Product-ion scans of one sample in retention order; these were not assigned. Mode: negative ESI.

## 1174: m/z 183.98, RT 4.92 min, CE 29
88.92	55%
89.82	23%
90.67	15%
91.91	20%
92.83	12%
101.98	9%
114.83	15%
115.98	13%
119.88	17%
120.92	23%
122.70	14%
123.96	14%
131.92	10%
132.87	16%
133.90	15%
134.99	13%
138.97	29%
139.94	22%
140.99	17%
144.85	10%
145.90	26%
146.80	32%
154.02	19%
155.04	14%
156.10	8%
163.87	13%
164.80	59%
165.90	100%

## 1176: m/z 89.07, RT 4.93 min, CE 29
87.80	11%
88.76	100%

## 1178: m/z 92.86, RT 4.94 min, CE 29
72.10	1%
73.03	1%
92.76	100%

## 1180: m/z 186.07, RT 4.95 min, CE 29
90.03	10%
91.04	14%
91.86	29%
92.85	27%
94.01	6%
110.97	8%
115.88	15%
116.83	11%
120.69	7%
121.74	17%
122.83	21%
123.98	42%
124.88	49%
134.88	8%
139.98	16%
141.00	28%
142.97	7%
146.00	23%
146.96	47%
148.01	58%
149.01	14%
153.96	8%
154.83	16%
165.98	45%
167.00	100%
168.07	51%
170.93	6%
186.08	8%

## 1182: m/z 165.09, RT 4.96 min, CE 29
59.72	7%
70.68	6%
73.80	18%
74.90	18%
75.84	7%
86.86	10%
90.87	7%
92.58	35%
100.85	27%
101.91	24%
102.89	10%
104.89	6%
117.84	7%
118.82	11%
119.82	9%
120.83	40%
121.87	7%
131.41	10%
132.78	34%
133.88	21%
134.95	15%
135.87	26%
136.80	100%
146.84	86%
148.18	19%
148.93	66%
149.98	15%
164.96	37%

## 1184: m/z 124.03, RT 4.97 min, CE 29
59.60	10%
61.73	100%
79.21	28%
79.83	46%
90.83	17%
91.71	8%
92.81	3%
96.75	2%
103.91	9%
104.85	12%
123.85	53%

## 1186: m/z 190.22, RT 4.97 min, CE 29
189.07	5%
190.14	100%

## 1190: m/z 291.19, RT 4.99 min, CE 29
165.01	35%
166.13	3%
247.13	32%
248.13	6%
273.18	100%
274.22	16%

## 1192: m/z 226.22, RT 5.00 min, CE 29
178.79	2%
181.00	10%
182.12	2%
183.02	3%
198.09	30%
199.08	4%
208.09	100%
209.12	93%
210.23	10%

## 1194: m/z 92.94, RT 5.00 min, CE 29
61.89	1%
73.91	1%
92.74	100%

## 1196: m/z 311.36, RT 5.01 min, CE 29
139.09	2%
155.23	5%
171.02	100%
172.11	10%
183.10	5%
185.05	11%
201.06	52%
202.08	5%
212.98	5%
231.03	2%
265.10	2%
266.23	3%
267.24	2%
269.24	7%
275.24	41%
276.32	7%
292.27	38%
293.27	81%
294.33	15%

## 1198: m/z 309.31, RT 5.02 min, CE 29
114.96	4%
136.89	4%
152.92	3%
154.88	16%
170.93	13%
193.02	9%
209.05	4%
263.10	4%
265.12	6%
266.23	2%
290.61	9%
291.21	100%
292.18	19%

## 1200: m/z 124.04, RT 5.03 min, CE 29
59.81	6%
61.79	100%
79.67	72%
90.73	22%
91.86	4%
92.90	3%
97.01	2%
103.77	5%
104.68	17%
105.87	5%
123.82	91%

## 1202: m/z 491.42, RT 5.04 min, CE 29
153.06	6%
170.92	8%
179.04	4%
207.15	4%
215.16	2%
223.16	7%
233.09	14%
234.37	4%
235.17	13%
236.04	2%
249.19	4%
251.17	84%
252.10	12%
259.07	9%
277.09	100%
278.21	13%
295.18	10%
352.18	3%
429.34	3%
437.29	3%
447.44	11%
448.44	2%
455.39	15%
456.44	4%
463.53	3%
473.30	63%
474.36	19%

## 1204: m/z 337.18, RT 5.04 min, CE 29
104.85	6%
110.87	2%
122.96	41%
124.89	27%
137.07	4%
140.95	100%
163.01	2%
194.84	26%
217.12	3%
274.97	3%
301.28	3%
319.19	37%

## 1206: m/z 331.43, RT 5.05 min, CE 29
313.24	100%
314.21	22%
331.22	31%

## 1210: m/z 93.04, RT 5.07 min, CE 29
73.92	1%
92.75	100%

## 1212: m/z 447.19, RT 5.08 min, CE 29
148.82	9%
158.86	4%
179.00	4%
240.92	2%
266.97	2%
347.10	11%
348.18	2%
359.34	1%
367.23	1%
410.30	1%
411.33	1%
417.07	24%
418.14	5%
431.16	2%
432.10	4%
433.02	1%
447.17	100%

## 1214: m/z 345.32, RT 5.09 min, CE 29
283.23	2%
313.25	100%
314.35	22%
327.18	5%
331.36	34%
332.31	8%

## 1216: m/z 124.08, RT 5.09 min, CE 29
61.72	86%
68.80	4%
79.24	30%
79.84	42%
90.57	18%
91.80	5%
92.71	9%
96.94	4%
103.84	13%
104.89	13%
105.87	3%
123.73	100%

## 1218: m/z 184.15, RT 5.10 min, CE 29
68.79	6%
88.80	43%
89.77	6%
90.74	11%
91.73	19%
92.85	5%
114.83	11%
115.94	7%
120.21	14%
121.01	17%
122.00	7%
122.91	13%
123.73	17%
132.89	14%
138.81	20%
139.98	18%
140.99	18%
144.74	10%
145.89	32%
146.78	34%
147.82	7%
152.70	14%
154.08	10%
154.84	6%
156.09	5%
164.09	10%
164.91	50%
165.86	100%

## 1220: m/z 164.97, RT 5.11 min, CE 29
59.65	8%
73.49	28%
74.74	22%
75.76	13%
83.86	8%
86.93	14%
92.10	9%
92.85	22%
99.87	11%
100.84	22%
101.89	29%
103.10	6%
106.00	5%
118.01	8%
120.16	7%
120.91	27%
121.92	5%
131.83	16%
132.88	48%
133.81	6%
135.07	9%
136.05	45%
136.99	100%
146.71	93%
147.89	15%
148.92	75%
149.93	14%
164.88	42%

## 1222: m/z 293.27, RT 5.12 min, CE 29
170.94	24%
184.99	7%
186.14	2%
236.13	4%
275.08	100%

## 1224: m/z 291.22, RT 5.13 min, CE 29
124.88	7%
126.87	3%
140.82	2%
146.87	2%
171.13	11%
184.91	100%
186.09	10%
193.11	5%
197.04	14%
199.08	3%
209.18	6%
212.99	2%
223.02	3%
229.17	2%
245.23	2%
246.51	2%
247.18	25%
248.16	3%
272.09	3%
273.11	49%
274.06	9%
275.16	4%
289.24	6%

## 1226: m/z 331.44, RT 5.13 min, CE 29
313.25	100%
314.29	24%
331.30	32%

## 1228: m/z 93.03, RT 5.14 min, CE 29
75.04	1%
92.74	100%

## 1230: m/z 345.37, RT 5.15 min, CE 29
313.20	100%
314.22	22%
327.28	4%
331.30	35%
332.24	9%

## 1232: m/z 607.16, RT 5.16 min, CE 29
435.15	3%
453.24	3%
462.97	5%
477.15	3%
481.14	2%
505.11	5%
518.97	15%
523.09	100%
537.04	66%
546.98	17%
565.02	35%

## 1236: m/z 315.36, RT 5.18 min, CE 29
154.99	2%
171.10	7%
269.30	2%
279.24	8%
280.21	2%
295.23	8%
296.37	13%
297.15	100%
298.24	21%
311.17	4%
313.07	7%

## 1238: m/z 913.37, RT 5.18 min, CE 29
255.21	2%
277.21	31%
286.99	4%
301.07	3%
305.07	2%
361.12	4%
379.16	100%
397.10	51%
415.02	6%
543.23	4%
635.37	88%
653.28	28%
657.26	80%
675.33	28%
836.61	2%

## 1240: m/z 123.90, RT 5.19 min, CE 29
58.65	4%
59.72	5%
61.72	80%
79.59	71%
90.88	19%
92.97	5%
103.92	15%
105.00	22%
106.09	3%
108.98	2%
123.93	100%

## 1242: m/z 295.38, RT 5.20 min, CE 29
171.03	68%
172.14	6%
179.06	5%
185.07	4%
186.07	4%
195.05	6%
209.93	3%
251.12	4%
277.17	100%
278.23	16%
295.18	3%

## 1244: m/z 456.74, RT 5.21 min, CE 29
149.98	13%
216.09	20%
218.98	13%
242.18	39%
285.23	14%
294.26	18%
295.30	13%
325.36	18%
337.32	21%
355.31	24%
369.20	24%
393.58	13%
394.46	15%
395.32	32%
397.19	15%
411.28	29%
412.98	100%
414.12	26%
417.18	59%
418.11	24%
420.58	26%
421.33	32%
423.77	31%
436.65	23%
437.58	63%
438.43	48%
439.63	52%
453.62	13%

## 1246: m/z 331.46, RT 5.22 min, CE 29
313.31	100%
314.25	23%
331.28	32%

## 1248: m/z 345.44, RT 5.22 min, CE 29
313.27	100%
314.25	23%
327.35	3%
331.20	33%
332.29	10%

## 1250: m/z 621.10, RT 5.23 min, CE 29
449.22	2%
477.11	4%
519.00	6%
533.12	3%
537.04	100%
551.04	15%
561.23	8%
579.12	15%

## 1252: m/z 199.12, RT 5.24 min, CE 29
180.87	4%
182.91	1%
199.07	100%

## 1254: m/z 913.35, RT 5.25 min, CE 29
255.38	6%
277.22	25%
287.11	4%
301.04	4%
305.10	3%
361.17	4%
378.95	100%
397.17	59%
415.22	5%
543.32	3%
565.34	3%
635.22	91%
653.29	29%
657.24	84%
675.36	34%
765.68	3%
836.45	4%

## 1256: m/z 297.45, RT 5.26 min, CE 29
151.06	3%
155.05	8%
156.04	5%
156.94	5%
168.97	42%
169.92	5%
170.89	42%
172.03	3%
181.19	2%
182.89	24%
184.08	8%
185.06	4%
197.00	19%
198.07	7%
212.06	3%
222.97	2%
233.27	4%
237.32	2%
251.22	4%
252.22	13%
253.31	11%
278.45	15%
279.08	100%
280.24	22%
281.16	3%
282.07	2%
295.28	4%
297.17	91%

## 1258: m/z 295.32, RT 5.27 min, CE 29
124.99	11%
136.93	4%
138.99	12%
141.04	11%
150.86	21%
152.97	2%
155.09	55%
156.04	5%
166.95	4%
171.01	12%
184.98	11%
196.98	3%
235.23	6%
236.39	3%
237.15	4%
251.12	100%
252.17	16%
259.11	7%
267.19	7%
277.22	58%
278.27	9%
295.16	6%

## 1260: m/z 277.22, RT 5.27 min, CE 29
191.01	3%
192.02	2%
206.01	2%
233.12	100%
234.15	18%

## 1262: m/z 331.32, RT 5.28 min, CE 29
313.33	100%
314.32	23%
331.31	30%

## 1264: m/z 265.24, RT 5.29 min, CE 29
96.63	100%
265.14	4%

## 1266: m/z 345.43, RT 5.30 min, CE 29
313.32	100%
314.29	23%
327.34	2%
331.33	33%
332.37	8%

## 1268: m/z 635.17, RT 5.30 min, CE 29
449.14	3%
467.30	4%
491.09	3%
532.89	4%
551.03	100%
575.17	3%
593.20	9%

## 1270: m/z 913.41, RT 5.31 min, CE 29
255.26	6%
277.27	30%
286.96	4%
301.11	4%
305.25	4%
361.08	4%
379.18	100%
397.15	52%
415.17	8%
473.16	3%
543.33	3%
635.22	100%
653.22	36%
657.29	86%
675.33	31%
709.49	2%
765.77	3%
836.64	3%

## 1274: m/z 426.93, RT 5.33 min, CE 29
213.21	100%
363.13	2%
371.22	11%
383.00	3%
383.94	2%
407.79	4%
409.29	3%

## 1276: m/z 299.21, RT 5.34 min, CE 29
114.72	5%
126.87	4%
140.95	9%
154.85	16%
155.93	8%
169.19	6%
170.91	42%
171.88	56%
183.37	5%
185.06	5%
226.98	12%
237.26	4%
252.69	15%
253.32	61%
254.35	32%
255.30	14%
263.20	4%
267.21	8%
269.19	4%
271.28	5%
272.15	4%
280.17	100%
281.18	96%
282.09	38%
283.02	14%
296.25	6%
297.21	26%
299.12	10%

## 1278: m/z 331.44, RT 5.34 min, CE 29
313.27	100%
314.21	22%
331.31	31%

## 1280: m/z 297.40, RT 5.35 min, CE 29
154.98	9%
171.01	78%
172.14	8%
183.05	6%
251.30	2%
253.16	17%
254.16	4%
279.22	100%
280.29	24%
281.09	5%
281.97	3%
295.29	4%
297.31	9%

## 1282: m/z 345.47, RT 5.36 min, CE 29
313.24	100%
314.29	23%
331.32	33%
332.31	9%

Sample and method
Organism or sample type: Nicotiana tabacum
Material: leaf
Method: LC-MS negative ion mode, Thermo LTQ
Strain: White Burley
Project: M-CMV infected Nicotiana tabacum
